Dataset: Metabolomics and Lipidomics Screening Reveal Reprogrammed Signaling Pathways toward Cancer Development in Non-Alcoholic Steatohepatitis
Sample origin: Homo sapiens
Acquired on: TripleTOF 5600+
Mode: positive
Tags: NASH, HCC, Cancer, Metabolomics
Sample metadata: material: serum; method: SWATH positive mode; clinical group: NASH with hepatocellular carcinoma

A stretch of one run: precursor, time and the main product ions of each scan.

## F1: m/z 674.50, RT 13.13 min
204.086 : 17
299.138 : 43
300.141 : 13
315.096 : 31
315.133 : 14
333.144 : 23
366.141 : 26
429.082 : 16
429.163 : 87
511.196 : 30
512.205 : 19
529.206 : 65
530.208 : 25
547.216 : 39
569.192 : 16
587.201 : 23
588.220 : 21
605.221 : 21
629.222 : 81
630.232 : 27
631.229 : 19
632.252 : 26
647.233 : 57
648.234 : 20
649.237 : 22
651.270 : 28
653.384 : 17
657.234 : 90
658.231 : 32
663.271 : 24
663.418 : 12
665.243 : 100
666.241 : 37
667.250 : 19
669.188 : 26
671.205 : 27

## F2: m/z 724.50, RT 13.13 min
120.079 : 19
129.099 : 19
159.089 : 23
311.013 : 29
499.113 : 21
515.102 : 53
516.107 : 12
517.119 : 26
518.127 : 13
669.191 : 15
700.533 : 14
700.858 : 16
701.216 : 25
702.224 : 17
702.362 : 15
703.197 : 29
704.214 : 17
704.373 : 12
704.875 : 14
705.234 : 34
709.369 : 13
710.158 : 19
711.173 : 12
714.430 : 13
717.379 : 13
718.283 : 13
719.239 : 79
720.233 : 26
721.212 : 100
722.024 : 12
722.211 : 42

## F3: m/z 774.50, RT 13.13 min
70.063 : 40
86.095 : 71
120.079 : 94
129.101 : 72
130.063 : 36
159.090 : 100
217.081 : 46
675.365 : 31
704.379 : 36
719.388 : 33
757.298 : 32
758.218 : 33
759.199 : 33
762.892 : 42
763.201 : 34
763.284 : 33
763.412 : 88
763.906 : 30
764.427 : 47
767.455 : 31
768.429 : 30
768.641 : 35
770.311 : 40

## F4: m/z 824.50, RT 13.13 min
70.065 : 47
86.097 : 67
120.081 : 96
129.102 : 90
130.064 : 36
136.077 : 39
159.092 : 100
217.080 : 41
627.316 : 28
719.385 : 36
762.899 : 40
763.402 : 37
772.398 : 29
783.417 : 36
783.922 : 30
804.248 : 34
804.461 : 34
805.564 : 49
805.664 : 42
806.636 : 34
807.458 : 34
807.823 : 35
807.964 : 51
808.424 : 29
811.457 : 39
813.324 : 30
814.463 : 48
815.176 : 29
816.425 : 29
821.774 : 30
822.099 : 41

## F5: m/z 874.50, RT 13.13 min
70.065 : 46
86.095 : 72
120.080 : 88
129.101 : 86
159.090 : 93
763.396 : 67
853.046 : 76
853.202 : 100
853.835 : 73
854.243 : 51
854.324 : 53
854.423 : 47
855.271 : 55
855.508 : 63
855.656 : 50
855.733 : 70
855.922 : 49
856.257 : 60
856.507 : 57
856.850 : 55
857.938 : 92
858.095 : 51
858.674 : 57
859.161 : 46
863.992 : 45
864.240 : 53
864.479 : 47
874.491 : 55

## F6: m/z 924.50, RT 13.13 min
120.079 : 35
129.101 : 33
159.091 : 35
366.137 : 35
907.422 : 35
908.089 : 78
908.917 : 33
909.225 : 62
909.390 : 100
909.491 : 68
909.693 : 37
910.475 : 37
910.643 : 73
910.733 : 55
910.847 : 52
911.539 : 44
911.957 : 95
912.114 : 33
912.391 : 37
912.773 : 37
912.956 : 40
913.228 : 44
913.372 : 50
913.500 : 59
914.047 : 48
914.681 : 76
916.434 : 33
917.323 : 49

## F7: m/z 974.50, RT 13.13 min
204.086 : 25
366.136 : 34
657.226 : 30
956.532 : 27
958.464 : 23
962.996 : 24
966.763 : 25
968.948 : 32
969.261 : 23
970.048 : 30
970.382 : 32
970.519 : 56
970.695 : 61
971.200 : 29
971.395 : 25
971.496 : 29
971.564 : 27
971.918 : 80
972.060 : 100
972.183 : 71
972.412 : 41
972.651 : 26
972.739 : 30
972.911 : 56

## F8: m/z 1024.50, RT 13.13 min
366.142 : 32
657.234 : 27
1003.896 : 26
1005.143 : 32
1005.320 : 49
1006.093 : 48
1006.262 : 28
1006.461 : 21
1006.597 : 31
1006.762 : 100
1007.454 : 52
1007.625 : 30
1007.760 : 22
1007.922 : 35
1008.121 : 58
1008.264 : 97
1008.509 : 34
1008.881 : 27
1009.007 : 37
1009.236 : 31
1009.417 : 31
1009.663 : 62
1009.830 : 33
1010.024 : 20
1010.527 : 20
1010.746 : 24
1010.961 : 52
1011.091 : 22
1011.198 : 47
1011.740 : 26
1011.937 : 22
1012.157 : 21
1012.445 : 23
1012.593 : 23
1014.001 : 27
1014.599 : 20

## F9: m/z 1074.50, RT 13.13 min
204.087 : 60
366.140 : 91
657.229 : 100
1050.628 : 72
1051.458 : 95
1051.617 : 84
1052.786 : 81
1054.084 : 60
1054.611 : 57
1055.875 : 56
1060.558 : 58
1064.626 : 82

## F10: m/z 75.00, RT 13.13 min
50.013 : 6
51.025 : 3
53.002 : 17
53.040 : 6
54.004 : 2
56.058 : 12
59.050 : 100
60.054 : 7
60.077 : 2
61.029 : 11
61.039 : 5
67.992 : 2
69.045 : 16
70.066 : 10
72.048 : 4
72.080 : 5

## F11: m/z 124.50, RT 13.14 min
53.038 : 7
56.049 : 5
57.073 : 11
58.065 : 55
59.049 : 32
59.075 : 14
61.032 : 5
62.928 : 7
65.040 : 27
67.053 : 8
70.067 : 5
72.081 : 15
73.064 : 16
73.938 : 5
77.041 : 9
79.057 : 5
89.064 : 4
91.054 : 7
92.055 : 9
93.037 : 15
93.070 : 6
104.109 : 5
106.069 : 5
107.075 : 5
108.082 : 8
109.010 : 17
109.083 : 5
111.044 : 7
111.090 : 7
112.895 : 5
114.097 : 19
118.086 : 100
120.084 : 28
121.031 : 14
121.070 : 12
122.098 : 17

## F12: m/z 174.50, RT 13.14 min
55.052 : 37
56.940 : 25
65.035 : 40
67.053 : 29
77.037 : 53
79.053 : 42
81.032 : 27
81.070 : 27
84.959 : 100
91.054 : 56
93.062 : 85
95.082 : 54
97.965 : 26
99.043 : 55
105.031 : 32
105.067 : 46
107.048 : 29
112.893 : 34
114.964 : 28
117.055 : 47
127.035 : 56
128.060 : 28
130.064 : 43
133.062 : 29
135.042 : 81
135.106 : 47
146.068 : 32
149.022 : 73
149.110 : 31
152.061 : 33
155.104 : 31
159.085 : 33
163.036 : 49
163.073 : 57
169.095 : 45
170.096 : 54

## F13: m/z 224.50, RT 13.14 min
55.055 : 18
67.054 : 18
69.069 : 19
81.070 : 23
83.086 : 13
87.044 : 12
93.070 : 14
95.084 : 31
99.045 : 17
109.102 : 20
120.087 : 14
127.041 : 17
129.068 : 13
133.101 : 17
135.116 : 13
145.102 : 19
147.117 : 15
149.024 : 50
149.131 : 14
159.066 : 25
161.131 : 14
163.077 : 16
165.055 : 21
175.149 : 44
177.126 : 18
181.087 : 25
183.104 : 12
193.162 : 36
201.113 : 14
205.160 : 100
206.168 : 20
207.171 : 14
211.177 : 21
217.104 : 17
219.176 : 14
220.185 : 37

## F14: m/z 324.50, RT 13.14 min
60.080 : 4
85.027 : 32
111.113 : 2
112.894 : 4
135.084 : 2
144.102 : 3
155.142 : 2
157.124 : 3
163.096 : 2
173.140 : 2
174.093 : 2
179.106 : 2
191.092 : 3
255.121 : 3
257.100 : 2
257.174 : 12
258.179 : 2
269.128 : 2
279.189 : 3
291.219 : 4
298.135 : 3
301.139 : 3
305.157 : 3
307.128 : 2
311.218 : 5
313.281 : 3
314.149 : 4
315.134 : 15
315.206 : 3
316.142 : 9
316.249 : 100
317.143 : 2
317.251 : 24
318.276 : 4
320.294 : 5
321.287 : 3

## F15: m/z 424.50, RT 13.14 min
112.894 : 10
149.022 : 10
159.117 : 9
185.115 : 8
203.131 : 6
207.031 : 6
221.086 : 11
243.139 : 12
259.178 : 5
295.107 : 7
321.259 : 8
335.239 : 10
337.242 : 8
339.267 : 18
341.224 : 8
343.012 : 6
353.247 : 24
354.246 : 12
371.260 : 13
372.259 : 6
385.217 : 6
387.193 : 8
389.271 : 17
390.283 : 6
400.225 : 6
404.267 : 6
406.268 : 5
407.281 : 15
408.286 : 10
413.258 : 10
414.301 : 100
415.172 : 7
415.246 : 12
415.307 : 25
416.315 : 23
419.160 : 5

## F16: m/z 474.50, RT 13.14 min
147.065 : 31
207.034 : 21
221.085 : 24
281.055 : 18
296.262 : 14
324.990 : 15
341.019 : 84
342.021 : 28
343.017 : 21
344.021 : 12
369.129 : 12
370.129 : 12
371.129 : 23
415.314 : 16
429.093 : 56
429.254 : 12
430.097 : 31
431.097 : 24
444.295 : 13
445.123 : 100
446.123 : 39
447.118 : 43
448.117 : 14
450.255 : 12
450.332 : 16
454.298 : 34
457.170 : 23
459.177 : 17
462.155 : 12
463.298 : 24
464.288 : 40
467.174 : 20
468.271 : 49
469.212 : 13
469.300 : 24
470.275 : 36

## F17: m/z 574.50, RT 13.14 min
267.114 : 14
285.127 : 35
287.134 : 14
299.135 : 33
339.253 : 11
454.293 : 44
470.265 : 100
471.256 : 19
489.277 : 12
550.285 : 36
550.328 : 12
551.223 : 12
551.294 : 52
551.515 : 14
552.262 : 17
552.308 : 19
556.240 : 14
557.327 : 14
557.464 : 11
558.476 : 16
559.308 : 19
559.471 : 13
560.301 : 24
561.206 : 17
561.334 : 17
562.198 : 12
563.361 : 28
565.211 : 13
566.240 : 17
567.246 : 24
567.311 : 17
568.252 : 67
569.257 : 34
570.317 : 21
571.244 : 25
572.343 : 14

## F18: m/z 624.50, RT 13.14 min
174.885 : 15
221.084 : 18
281.052 : 16
299.134 : 22
337.246 : 11
345.141 : 65
346.144 : 12
355.068 : 72
356.068 : 21
357.061 : 23
397.080 : 16
415.321 : 14
428.139 : 11
593.360 : 13
603.183 : 19
605.274 : 13
606.190 : 29
607.190 : 17
607.300 : 20
608.176 : 11
608.381 : 12
609.164 : 12
609.297 : 11
609.390 : 13
610.180 : 100
611.177 : 55
612.175 : 38
613.179 : 28
613.416 : 12
614.193 : 21
615.426 : 13
617.171 : 12
617.436 : 17
621.264 : 11

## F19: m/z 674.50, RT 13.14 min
299.140 : 62
315.096 : 63
333.138 : 31
366.133 : 27
429.087 : 22
429.164 : 81
430.173 : 22
511.202 : 52
512.194 : 20
529.205 : 100
530.218 : 32
547.217 : 45
548.230 : 18
587.220 : 49
588.218 : 21
629.220 : 87
630.226 : 30
631.236 : 33
647.230 : 48
648.235 : 30
649.251 : 34
651.353 : 17
653.225 : 25
653.382 : 17
654.356 : 20
656.256 : 20
657.233 : 76
658.249 : 26
663.291 : 33
665.239 : 65
666.240 : 34
667.259 : 15
667.346 : 19
669.200 : 52
670.215 : 27
672.231 : 17

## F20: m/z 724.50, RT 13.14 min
70.063 : 9
86.095 : 15
120.081 : 28
129.102 : 17
159.093 : 16
245.069 : 10
295.047 : 9
311.017 : 24
411.192 : 13
499.116 : 15
500.110 : 9
515.104 : 54
516.111 : 20
517.121 : 25
603.347 : 10
669.201 : 10
683.868 : 13
687.343 : 9
700.393 : 11
701.223 : 16
701.360 : 11
702.219 : 18
703.228 : 20
704.208 : 10
705.229 : 14
708.142 : 9
711.138 : 11
714.219 : 11
717.353 : 21
719.232 : 73
719.388 : 14
720.232 : 28
721.212 : 100
722.211 : 55

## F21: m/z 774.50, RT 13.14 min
70.065 : 46
86.097 : 56
120.080 : 100
129.101 : 70
130.060 : 53
159.090 : 99
217.080 : 41
683.869 : 30
685.361 : 31
729.382 : 30
747.180 : 30
752.623 : 31
762.183 : 30
762.608 : 30
762.895 : 83
763.396 : 70
763.903 : 28
764.406 : 27
765.515 : 28
766.415 : 28
767.400 : 30
768.432 : 48
770.391 : 30
772.314 : 28

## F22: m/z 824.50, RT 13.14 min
70.065 : 38
86.096 : 64
120.080 : 100
129.102 : 66
159.092 : 91
217.081 : 43
683.865 : 35
719.384 : 40
762.896 : 52
763.407 : 43
783.415 : 48
784.419 : 31
796.420 : 36
804.432 : 32
805.453 : 43
806.447 : 43
806.790 : 66
807.216 : 31
808.065 : 40
808.429 : 43
808.859 : 32
808.990 : 31
810.395 : 45
810.705 : 31
813.434 : 36
814.449 : 33
820.260 : 33

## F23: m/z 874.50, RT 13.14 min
86.095 : 67
120.080 : 100
129.101 : 86
159.090 : 92
762.896 : 51
851.948 : 49
852.980 : 60
853.404 : 50
854.264 : 86
854.542 : 46
854.695 : 47
855.132 : 52
855.477 : 62
855.562 : 84
855.696 : 64
856.155 : 52
856.754 : 45
857.945 : 47
858.040 : 47
858.497 : 47
859.154 : 56
859.291 : 47
859.440 : 75
860.730 : 67
861.179 : 52
861.445 : 48
862.198 : 62
863.985 : 47
864.233 : 62
865.478 : 52
872.700 : 46

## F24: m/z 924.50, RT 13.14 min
120.080 : 24
129.100 : 21
159.090 : 22
863.983 : 17
907.935 : 27
908.116 : 21
909.395 : 100
909.649 : 23
910.290 : 19
910.712 : 42
910.817 : 18
911.429 : 37
911.603 : 21
911.943 : 24
912.072 : 53
912.488 : 26
912.815 : 23
912.970 : 22
913.328 : 28
913.442 : 25
914.576 : 23
916.510 : 17
920.473 : 17
922.505 : 19

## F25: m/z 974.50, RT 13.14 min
120.080 : 21
366.140 : 41
657.238 : 26
957.532 : 18
967.945 : 27
968.543 : 25
968.700 : 23
969.044 : 18
969.138 : 19
970.241 : 28
970.409 : 20
970.503 : 24
970.575 : 18
970.670 : 37
971.225 : 28
971.414 : 28
971.532 : 20
971.784 : 21
971.919 : 45
972.028 : 100
972.183 : 58
972.509 : 18
972.797 : 36

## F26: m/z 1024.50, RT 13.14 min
366.140 : 32
657.231 : 30
1003.763 : 25
1005.195 : 36
1005.319 : 67
1006.552 : 48
1006.742 : 100
1007.002 : 29
1007.518 : 21
1007.682 : 32
1007.946 : 26
1008.082 : 46
1008.238 : 74
1008.381 : 49
1008.993 : 25
1009.245 : 21
1009.398 : 21
1009.544 : 57
1009.631 : 21
1009.721 : 54
1009.838 : 23
1009.990 : 24
1010.209 : 23
1010.511 : 22
1010.926 : 22
1011.029 : 24
1011.148 : 23
1011.464 : 35
1011.867 : 30
1012.302 : 22
1012.503 : 22
1013.968 : 35
1014.106 : 22
1015.517 : 22

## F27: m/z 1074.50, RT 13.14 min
204.086 : 57
366.139 : 100
657.232 : 75
1051.484 : 73
1054.490 : 57
1066.653 : 66
1067.569 : 63

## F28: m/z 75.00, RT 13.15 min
50.014 : 1
51.024 : 3
53.001 : 8
53.039 : 6
54.037 : 3
55.053 : 10
56.045 : 3
57.032 : 5
57.065 : 2
58.067 : 7
59.048 : 100
60.048 : 8
60.078 : 4
61.029 : 19
61.040 : 4
61.051 : 3
62.024 : 8
65.035 : 1
68.052 : 2
69.042 : 11
70.067 : 7
71.951 : 2
72.075 : 3

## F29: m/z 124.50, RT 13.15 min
51.024 : 8
55.052 : 12
57.058 : 14
58.064 : 54
59.049 : 70
59.074 : 12
61.032 : 8
61.066 : 6
62.924 : 11
65.037 : 37
67.053 : 26
68.048 : 7
70.065 : 13
72.080 : 36
73.066 : 34
77.037 : 14
79.051 : 18
81.037 : 12
81.069 : 19
84.955 : 11
91.052 : 39
92.053 : 10
93.051 : 15
100.074 : 8
107.054 : 8
107.081 : 19
108.039 : 8
108.080 : 19
109.011 : 19
112.898 : 8
114.094 : 11
118.085 : 100
121.027 : 37
121.069 : 13
122.066 : 12
122.094 : 18

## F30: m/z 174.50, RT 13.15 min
55.053 : 48
59.049 : 38
65.038 : 44
69.068 : 45
73.065 : 53
77.038 : 68
79.053 : 48
83.084 : 34
84.957 : 69
91.052 : 45
95.082 : 43
99.042 : 39
105.033 : 61
115.051 : 56
123.114 : 44
127.037 : 50
130.077 : 34
131.058 : 51
133.034 : 34
133.100 : 34
135.043 : 60
135.092 : 43
135.116 : 69
149.023 : 100
149.126 : 48
152.142 : 34
155.097 : 65
156.075 : 37
158.100 : 37
158.153 : 44
161.086 : 75
162.108 : 91
163.036 : 86
163.122 : 92
170.094 : 78
172.115 : 91

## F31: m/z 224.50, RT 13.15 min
55.053 : 23
65.036 : 20
67.053 : 41
69.067 : 25
73.063 : 18
79.054 : 25
81.067 : 55
83.084 : 30
87.041 : 17
93.069 : 30
95.083 : 84
109.099 : 38
119.081 : 22
127.038 : 33
129.075 : 24
133.099 : 30
141.000 : 19
145.087 : 25
147.114 : 26
149.021 : 88
149.131 : 21
159.064 : 28
163.073 : 27
173.070 : 23
175.147 : 94
177.052 : 20
181.084 : 34
191.145 : 23
193.158 : 77
194.161 : 23
203.147 : 24
205.154 : 100
211.168 : 51
217.105 : 38
219.175 : 26
220.177 : 40

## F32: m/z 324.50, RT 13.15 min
60.081 : 3
81.070 : 4
85.028 : 46
86.031 : 3
95.085 : 3
98.986 : 3
112.896 : 4
129.075 : 4
133.089 : 3
144.099 : 6
145.098 : 4
152.062 : 3
155.143 : 4
161.127 : 3
179.106 : 4
185.123 : 3
197.931 : 3
201.074 : 3
221.152 : 3
255.113 : 6
256.125 : 4
257.175 : 13
258.175 : 3
269.125 : 3
295.218 : 3
296.133 : 3
301.173 : 3
311.220 : 6
314.148 : 4
315.129 : 13
315.236 : 3
316.142 : 6
316.248 : 100
317.250 : 20
318.271 : 7
320.301 : 5

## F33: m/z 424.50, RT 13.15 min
112.896 : 5
145.101 : 7
149.025 : 6
157.105 : 7
161.134 : 10
221.084 : 11
243.146 : 14
245.188 : 7
257.174 : 6
295.103 : 10
295.218 : 6
297.251 : 8
307.231 : 9
321.261 : 5
323.273 : 7
335.238 : 7
339.266 : 15
353.250 : 25
354.262 : 7
355.240 : 6
371.261 : 6
372.258 : 7
389.271 : 14
399.256 : 6
401.188 : 8
407.203 : 5
407.279 : 15
409.200 : 6
411.213 : 7
414.299 : 100
415.240 : 7
415.298 : 25
416.313 : 17
418.245 : 6
421.212 : 9
422.159 : 6

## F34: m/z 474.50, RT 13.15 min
73.047 : 17
133.086 : 18
147.065 : 35
149.042 : 15
207.033 : 25
221.082 : 23
281.056 : 18
295.102 : 16
341.016 : 76
342.021 : 28
343.018 : 27
357.277 : 15
369.123 : 17
414.308 : 22
429.087 : 52
430.090 : 34
430.285 : 16
439.376 : 15
445.118 : 100
446.118 : 25
447.126 : 43
452.276 : 20
454.286 : 19
455.266 : 32
457.187 : 20
459.176 : 14
459.272 : 20
460.183 : 15
463.216 : 13
464.191 : 15
464.281 : 17
467.177 : 24
468.273 : 53
469.276 : 27
470.269 : 54
471.278 : 15

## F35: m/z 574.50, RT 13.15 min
221.079 : 16
285.119 : 17
299.132 : 20
357.281 : 13
359.126 : 9
363.235 : 9
387.324 : 7
454.289 : 32
455.299 : 9
470.266 : 100
471.268 : 27
472.276 : 15
488.269 : 12
492.199 : 10
495.235 : 7
530.198 : 11
550.299 : 13
551.186 : 6
553.292 : 11
553.339 : 13
554.303 : 11
555.235 : 11
557.457 : 10
559.155 : 6
561.255 : 19
563.303 : 6
564.378 : 7
565.236 : 10
565.307 : 7
567.315 : 11
568.243 : 18
569.239 : 9
570.251 : 9
571.249 : 10
571.296 : 9
572.270 : 10

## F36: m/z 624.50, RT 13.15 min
174.883 : 13
221.083 : 15
267.005 : 10
268.000 : 10
281.047 : 17
283.048 : 10
299.137 : 18
345.144 : 30
355.068 : 86
356.068 : 33
357.069 : 17
371.108 : 9
397.082 : 24
400.994 : 11
429.146 : 9
432.322 : 10
591.319 : 21
602.283 : 22
606.188 : 38
607.202 : 11
608.195 : 11
608.287 : 10
609.308 : 12
610.186 : 100
611.188 : 73
612.182 : 47
612.319 : 9
613.176 : 40
613.313 : 23
614.236 : 10
615.424 : 21
619.375 : 22
620.380 : 12

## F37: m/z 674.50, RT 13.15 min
299.138 : 91
301.150 : 22
315.100 : 56
333.137 : 37
429.090 : 27
429.165 : 92
430.169 : 24
511.201 : 44
512.206 : 25
528.197 : 22
529.209 : 90
530.217 : 34
547.219 : 41
587.213 : 56
588.206 : 25
605.217 : 28
629.223 : 100
630.225 : 35
631.260 : 33
647.231 : 78
649.249 : 37
652.371 : 27
653.388 : 38
654.388 : 22
657.243 : 64
658.241 : 28
663.252 : 27
664.325 : 24
664.409 : 25
665.243 : 81
666.250 : 47
668.336 : 28
669.186 : 43
670.202 : 31
671.255 : 26
672.216 : 26

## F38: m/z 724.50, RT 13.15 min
70.065 : 12
86.096 : 15
120.080 : 24
129.103 : 17
159.091 : 20
217.078 : 8
231.113 : 10
249.125 : 9
311.018 : 15
499.124 : 15
515.105 : 36
517.116 : 17
569.312 : 9
643.232 : 15
655.374 : 11
668.373 : 9
699.387 : 16
701.219 : 23
702.241 : 10
703.210 : 30
704.215 : 13
704.408 : 11
705.214 : 21
705.347 : 9
714.206 : 15
714.382 : 14
718.064 : 20
718.360 : 8
718.399 : 13
719.232 : 57
720.238 : 17
720.764 : 13
721.210 : 100
722.222 : 37
722.365 : 9

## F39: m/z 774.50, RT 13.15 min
70.065 : 44
86.096 : 65
120.081 : 100
129.101 : 69
159.090 : 86
217.084 : 45
231.108 : 30
240.132 : 32
245.076 : 34
524.281 : 30
627.329 : 30
684.360 : 40
719.387 : 30
719.884 : 31
751.403 : 53
754.393 : 40
758.255 : 40
759.214 : 36
759.417 : 44
762.408 : 36
762.907 : 56
763.088 : 36
763.390 : 64
763.903 : 51
764.257 : 30
766.217 : 42
768.149 : 30
768.391 : 53
770.378 : 37
771.424 : 35

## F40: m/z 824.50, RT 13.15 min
70.064 : 39
86.095 : 67
120.079 : 100
129.101 : 78
130.059 : 38
136.074 : 31
159.090 : 93
217.082 : 39
627.823 : 31
719.386 : 34
762.892 : 43
763.402 : 42
783.420 : 36
804.318 : 30
804.416 : 30
805.092 : 30
806.214 : 30
806.436 : 33
808.968 : 30
809.808 : 35
809.954 : 34
811.206 : 33
814.952 : 37
822.907 : 31
